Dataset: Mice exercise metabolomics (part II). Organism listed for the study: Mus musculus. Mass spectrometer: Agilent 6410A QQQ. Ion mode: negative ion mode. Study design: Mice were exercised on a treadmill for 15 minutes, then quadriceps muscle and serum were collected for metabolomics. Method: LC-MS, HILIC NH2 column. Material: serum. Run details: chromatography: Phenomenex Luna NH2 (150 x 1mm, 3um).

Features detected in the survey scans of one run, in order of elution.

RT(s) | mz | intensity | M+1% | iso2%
1485 | 221.850 | 6.7e2 | - | -
1486 | 487.284 | 9.4e2 | - | -
1487 | 352.859 | 9.4e2 | - | -
1488 | 440.871 | 2.3e3 | - | -
1488 | 398.865 | 1.2e3 | - | -
1488 | 475.844 | 1.1e3 | - | -
1488 | 439.876 | 9.6e2 | - | -
1488 | 212.932 | 8.4e2 | - | -
1488 | 230.920 | 8.3e2 | - | -
1490 | 197.810 | 1.7e3 | - | -
1491 | 366.889 | 1.4e3 | - | -
1491 | 370.869 | 1.3e3 | - | -
1491 | 194.929 | 8.8e2 | - | -
1492 | 193.059 | 9.4e2 | - | -
1492 | 475.848 | 9.0e2 | - | -
1492 | 318.895 | 7.8e2 | - | -
1492 | 211.934 | 7.8e2 | - | -
1493 | 160.844 | 1.3e3 | - | -
1493 | 456.834 | 1.2e3 | - | -
1493 | 156.950 | 1.2e3 | - | -
1493 | 473.847 | 6.8e2 | - | -
1493 | 365.894 | 6.7e2 | - | -
1493 | 174.063 | 6.7e2 | - | -
1494 | 157.126 | 1.3e3 | - | -
1494 | 199.809 | 9.0e2 | - | -
1494 | 503.281 | 8.0e2 | - | -
1495 | 287.916 | 1.9e3 | - | -
1495 | 338.902 | 1.6e3 | - | -
1495 | 395.870 | 1.3e3 | - | -
1495 | 412.829 | 7.1e2 | - | -
1496 | 414.877 | 1.5e3 | - | -
1496 | 352.862 | 1.0e3 | - | -
1496 | 177.043 | 7.6e2 | - | -
1497 | 314.911 | 2.3e3 | - | -
1498 | 332.920 | 2.0e3 | - | -
1498 | 299.824 | 1.1e3 | - | -
1498 | 476.843 | 8.6e2 | - | -
1498 | 285.104 | 8.2e2 | - | -
1498 | 517.852 | 7.7e2 | - | -
1499 | 380.910 | 1.2e3 | - | -
1500 | 705.996 | 1.4e3 | - | -
1500 | 880.023 | 1.2e3 | - | -
1500 | 219.848 | 7.2e2 | - | -
1508 | 806.987 | 1.2e3 | - | -
1508 | 880.026 | 7.4e2 | - | -
1509 | 325.021 | 9.3e2 | - | -
1509 | 230.919 | 8.4e2 | - | -
1509 | 365.890 | 8.3e2 | - | -
1509 | 412.827 | 7.8e2 | - | -
1510 | 276.935 | 1.4e3 | - | -
1510 | 283.267 | 1.3e3 | - | -
1510 | 318.889 | 9.3e2 | - | -
1511 | 456.838 | 9.2e2 | - | -
1512 | 259.925 | 1.9e3 | - | -
1512 | 311.913 | 1.5e3 | - | -
1512 | 196.907 | 1.5e3 | - | -
1512 | 248.975 | 1.4e3 | - | -
1512 | 313.911 | 1.4e3 | - | -
1512 | 518.853 | 1.4e3 | - | -
1512 | 299.823 | 1.2e3 | - | -
1512 | 256.242 | 9.3e2 | - | -
1512 | 199.811 | 8.8e2 | - | -
1512 | 439.876 | 7.6e2 | - | -
1512 | 294.897 | 7.2e2 | - | -
1513 | 209.939 | 1.6e3 | - | -
1513 | 197.815 | 1.6e3 | - | -
1513 | 442.872 | 1.1e3 | - | -
1513 | 261.060 | 1.1e3 | - | -
1513 | 503.280 | 6.8e2 | - | -
1514 | 174.960 | 2.3e3 | - | -
1514 | 197.811 | 1.6e3 | - | -
1514 | 299.825 | 1.2e3 | - | -
1515 | 397.865 | 1.3e3 | - | -
1516 | 440.880 | 2.0e3 | - | -
1516 | 208.079 | 1.1e3 | - | -
1516 | 578.818 | 1.1e3 | - | -
1516 | 186.979 | 9.2e2 | - | -
1516 | 209.072 | 7.0e2 | - | -
1517 | 380.910 | 1.0e3 | - | -
1517 | 500.841 | 9.2e2 | - | -
1518 | 332.921 | 1.7e3 | - | -
1518 | 534.816 | 1.5e3 | - | -
1518 | 162.845 | 1.2e3 | - | -
1518 | 260.928 | 1.2e3 | - | -
1518 | 473.849 | 6.9e2 | - | -
1519 | 335.904 | 2.3e3 | - | -
1519 | 156.949 | 1.3e3 | - | -
1519 | 293.894 | 8.8e2 | - | -
1519 | 186.975 | 7.6e2 | - | -
1519 | 173.080 | 7.3e2 | - | -
1520 | 311.916 | 1.6e3 | - | -
1520 | 414.882 | 1.2e3 | - | -
1521 | 155.949 | 1.6e3 | - | -
1521 | 880.018 | 6.6e2 | - | -
1522 | 198.960 | 1.3e3 | - | -
1522 | 162.841 | 1.1e3 | - | -
1522 | 439.878 | 8.6e2 | - | -
1522 | 209.069 | 7.9e2 | - | -
1523 | 191.022 | 6.9e2 | - | -
1524 | 209.939 | 1.6e3 | - | -
